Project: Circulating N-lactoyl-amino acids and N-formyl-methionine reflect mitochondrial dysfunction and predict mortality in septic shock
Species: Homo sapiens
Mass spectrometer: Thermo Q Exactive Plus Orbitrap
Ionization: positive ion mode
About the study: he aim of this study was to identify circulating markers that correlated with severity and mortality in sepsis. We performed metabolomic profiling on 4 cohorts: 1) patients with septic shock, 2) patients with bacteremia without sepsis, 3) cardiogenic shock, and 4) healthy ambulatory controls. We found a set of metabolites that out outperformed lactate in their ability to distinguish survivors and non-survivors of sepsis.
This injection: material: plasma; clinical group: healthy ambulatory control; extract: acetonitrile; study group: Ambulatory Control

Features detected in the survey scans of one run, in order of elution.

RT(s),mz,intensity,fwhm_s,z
294,143.048,2.9e5,7,-
294,626.080,2.5e5,6,-
294,140.071,2.5e5,7,-
294,301.118,2.4e5,6,-
294,158.081,2.4e5,5,-
294,743.159,2.3e5,5,-
294,127.019,2.3e5,6,-
294,596.546,1.8e5,6,1
294,159.113,1.6e5,12,-
294,286.092,1.4e5,5,-
294,368.115,1.2e5,6,-
294,147.076,1.0e5,8,-
294,765.141,8.8e4,4,-
294,460.540,8.1e4,5,-
294,760.580,6.2e4,15,-
294,533.110,6.0e4,5,-
294,920.070,6.0e4,6,-
294,283.082,5.8e4,6,-
294,172.072,4.4e4,7,-
294,743.542,3.9e4,6,-
295,167.048,6.7e5,7,-
295,294.154,5.8e5,6,-
295,300.175,5.1e5,6,-
295,218.092,3.3e5,6,-
295,104.082,3.1e5,6,-
295,795.058,3.0e5,7,1
295,376.051,2.7e5,6,-
295,145.134,2.3e5,6,-
295,254.138,2.0e5,6,-
295,253.032,1.4e5,6,-
295,286.107,1.1e5,5,-
295,275.068,1.1e5,12,-
295,99.067,1.1e5,6,-
295,120.102,1.0e5,6,-
295,188.128,8.8e4,7,-
295,132.066,7.6e4,6,-
295,806.567,7.6e4,15,-
295,722.559,6.7e4,5,-
295,858.565,6.3e4,5,-
295,130.159,6.2e4,13,-
295,539.021,5.9e4,6,-
295,90.055,4.6e4,17,-
295,180.087,3.9e4,8,-
296,184.090,5.5e5,8,-
296,114.055,3.3e5,9,-
296,207.131,3.1e5,4,-
296,381.105,2.6e5,11,-
296,149.007,8.3e4,7,-
296,128.107,7.7e4,15,-
296,134.081,6.9e4,5,-
296,338.131,5.8e4,5,-
296,670.545,3.8e4,6,-
298,316.136,4.0e5,9,1
298,322.156,3.8e5,9,-
298,545.030,3.6e5,8,-
298,244.111,2.8e5,7,-
298,279.084,2.1e5,6,-
298,397.079,1.8e5,6,-
298,163.978,1.8e5,8,-
298,817.040,1.4e5,8,-
298,692.026,9.8e4,8,-
299,145.049,6.0e5,6,-
299,229.124,4.3e5,8,-
299,441.997,3.9e5,5,-
299,185.960,3.7e5,5,-
299,206.136,3.3e5,8,-
299,295.000,3.2e5,6,-
299,321.202,3.1e5,5,-
299,463.978,3.1e5,6,-
299,208.140,2.6e5,6,-
299,388.081,2.5e5,6,-
299,241.085,2.3e5,5,-
299,180.102,1.7e5,7,-
299,187.108,1.3e5,12,-
299,210.160,7.9e4,5,-
299,332.110,7.6e4,9,-
300,316.982,5.0e5,7,-
300,188.176,2.8e5,28,-
300,167.031,2.6e5,8,-
300,410.063,2.2e5,6,-
300,263.067,1.3e5,6,-
300,230.152,1.1e5,5,-
301,246.095,8.3e5,5,-
301,84.081,7.3e5,9,-
301,252.115,6.9e5,6,-
301,116.078,4.0e5,9,-
301,116.084,3.6e5,5,-
301,157.097,3.6e5,12,-
301,197.090,3.4e5,6,-
301,116.062,2.5e5,12,-
301,228.086,2.0e5,5,-
301,167.074,1.9e5,10,-
301,251.136,1.7e5,7,-
301,86.032,1.4e5,9,-
301,168.063,1.1e5,8,-
302,160.037,6.4e5,6,-
302,233.063,3.7e5,6,-
302,95.060,1.4e5,7,-
302,171.981,1.2e5,12,-
302,71.072,7.9e4,7,-
